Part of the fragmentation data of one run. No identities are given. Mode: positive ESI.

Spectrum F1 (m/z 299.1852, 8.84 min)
peaks = [(235.242, 97), (253.113, 62), (255.113, 62), (257.238, 85), (297.123, 95), (297.192, 100)]

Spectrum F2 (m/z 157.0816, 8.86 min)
peaks = [(85.003, 12), (157.082, 100)]

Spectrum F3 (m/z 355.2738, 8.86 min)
peaks = [(163.113, 53), (222.045, 84), (277.219, 100), (292.194, 59), (321.177, 97), (353.253, 66)]

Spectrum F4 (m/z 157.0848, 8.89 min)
peaks = [(97.069, 3), (102.087, 5), (157.085, 100)]

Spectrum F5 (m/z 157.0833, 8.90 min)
peaks = [(156.177, 7), (157.083, 100), (157.270, 2), (157.294, 2)]

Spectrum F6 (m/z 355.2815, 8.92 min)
peaks = [(107.891, 3), (149.099, 10), (184.113, 9), (222.053, 11), (231.057, 10), (287.079, 7), (313.323, 5), (339.309, 10), (353.204, 6), (353.246, 4), (355.282, 100)]

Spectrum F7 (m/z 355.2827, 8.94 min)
peaks = [(211.103, 47), (215.180, 56), (222.049, 100), (235.107, 76), (290.792, 68), (337.224, 65), (339.324, 69), (341.242, 75)]

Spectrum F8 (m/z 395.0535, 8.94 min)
peaks = [(101.055, 23), (150.059, 29), (159.113, 22), (169.032, 15), (180.134, 16), (225.253, 9), (273.700, 5), (287.258, 31), (337.101, 100), (337.808, 7), (338.104, 35), (339.132, 25), (358.270, 16), (375.394, 16), (377.304, 15), (393.179, 16), (393.231, 16), (393.298, 14)]

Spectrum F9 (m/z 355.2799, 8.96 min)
peaks = [(125.135, 10), (187.029, 6), (187.106, 8), (222.049, 7), (285.799, 2), (295.096, 12), (303.205, 10), (331.237, 8), (331.301, 9), (337.073, 9), (339.198, 12), (353.376, 17), (355.279, 100)]

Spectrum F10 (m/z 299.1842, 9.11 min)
peaks = [(253.183, 61), (265.241, 20), (267.888, 29), (279.223, 71), (280.241, 100)]

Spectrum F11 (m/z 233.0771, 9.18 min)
peaks = [(174.047, 19), (233.077, 100)]

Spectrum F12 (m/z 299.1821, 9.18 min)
peaks = [(122.099, 74), (163.100, 37), (165.027, 100), (165.092, 63), (227.068, 87), (241.135, 80), (283.164, 41)]

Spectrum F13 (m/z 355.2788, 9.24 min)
peaks = [(222.038, 100)]

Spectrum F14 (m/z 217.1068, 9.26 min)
peaks = [(159.964, 13), (217.104, 100)]

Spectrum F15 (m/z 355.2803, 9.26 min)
peaks = [(339.339, 60), (353.261, 76), (353.288, 100)]

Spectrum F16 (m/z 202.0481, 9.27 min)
peaks = [(87.035, 100)]

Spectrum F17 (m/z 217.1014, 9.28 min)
peaks = [(216.094, 9), (216.147, 16), (217.103, 100), (217.146, 22)]

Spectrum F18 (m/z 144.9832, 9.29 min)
peaks = [(121.967, 34), (123.968, 12), (131.943, 13), (144.980, 100)]

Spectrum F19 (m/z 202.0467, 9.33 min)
peaks = [(87.035, 21), (202.046, 100)]

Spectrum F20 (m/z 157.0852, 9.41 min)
peaks = [(156.077, 34), (157.054, 10), (157.087, 100)]

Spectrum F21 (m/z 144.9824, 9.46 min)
peaks = [(100.043, 38), (121.971, 100), (131.968, 23)]

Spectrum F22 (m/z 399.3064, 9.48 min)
peaks = [(113.144, 8), (125.096, 10), (153.063, 20), (177.129, 15), (229.106, 9), (337.072, 12), (337.104, 30), (338.109, 25), (338.331, 15), (339.001, 19), (339.120, 21), (355.182, 14), (397.221, 15), (397.313, 16), (399.312, 100)]

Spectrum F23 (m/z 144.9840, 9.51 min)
peaks = [(98.064, 27), (104.037, 29), (121.965, 100)]

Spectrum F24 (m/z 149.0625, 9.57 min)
peaks = [(98.947, 12), (105.037, 13), (149.060, 100)]

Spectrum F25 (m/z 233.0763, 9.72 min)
peaks = [(95.044, 12), (146.082, 9), (215.092, 12), (233.080, 100)]

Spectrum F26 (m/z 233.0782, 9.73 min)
peaks = [(190.901, 11), (214.113, 10), (233.077, 100)]

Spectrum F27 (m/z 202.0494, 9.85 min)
peaks = [(185.116, 5), (196.986, 6), (202.048, 100)]

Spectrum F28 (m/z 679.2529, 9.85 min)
peaks = [(134.124, 2), (173.159, 2), (175.134, 2), (190.040, 1), (218.877, 1), (323.303, 2), (334.203, 2), (337.024, 4), (337.104, 51), (338.066, 4), (338.102, 9), (339.114, 5), (351.310, 1), (364.985, 1), (365.134, 100), (366.141, 28), (367.094, 4), (367.147, 5), (381.187, 1), (396.906, 2), (439.198, 2), (551.307, 3), (551.332, 3), (553.316, 1), (563.231, 2), (608.385, 1), (663.459, 2), (663.518, 1)]

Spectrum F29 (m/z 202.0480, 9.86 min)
peaks = [(156.146, 17), (202.046, 100)]

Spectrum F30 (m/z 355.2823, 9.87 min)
peaks = [(189.115, 14), (194.827, 29), (222.045, 21), (224.062, 16), (230.136, 15), (296.071, 14), (305.918, 18), (314.126, 19), (334.970, 13), (338.330, 16), (340.883, 4), (353.433, 7), (355.280, 100)]

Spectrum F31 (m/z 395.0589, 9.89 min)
peaks = [(109.097, 14), (175.062, 10), (185.128, 6), (195.126, 17), (269.130, 13), (335.177, 8), (336.973, 10), (337.000, 9), (337.047, 15), (337.103, 100), (338.088, 15), (339.103, 20), (377.324, 10), (393.209, 12)]

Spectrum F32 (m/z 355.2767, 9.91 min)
peaks = [(187.064, 9), (216.904, 9), (280.105, 9), (291.035, 8), (321.307, 12), (331.898, 10), (355.281, 100)]

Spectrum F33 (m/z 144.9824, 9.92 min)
peaks = [(103.958, 5), (121.967, 100), (123.948, 4), (131.959, 6), (144.980, 82)]

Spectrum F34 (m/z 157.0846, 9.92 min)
peaks = [(90.972, 14), (91.006, 4), (99.042, 4), (157.081, 100)]

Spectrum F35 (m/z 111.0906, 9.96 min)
peaks = [(89.936, 19), (94.903, 30), (97.014, 72), (98.961, 34), (99.005, 54), (99.945, 42), (100.015, 70), (103.941, 34), (106.012, 56), (109.012, 83), (111.088, 100)]

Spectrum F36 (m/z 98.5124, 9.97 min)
peaks = [(87.001, 100), (88.001, 84), (90.947, 87), (91.914, 19)]

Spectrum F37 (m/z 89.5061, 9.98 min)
peaks = [(78.004, 7), (86.000, 10), (87.004, 100), (87.984, 6)]

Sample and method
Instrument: maXis
Method: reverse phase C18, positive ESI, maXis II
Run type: blank
Study: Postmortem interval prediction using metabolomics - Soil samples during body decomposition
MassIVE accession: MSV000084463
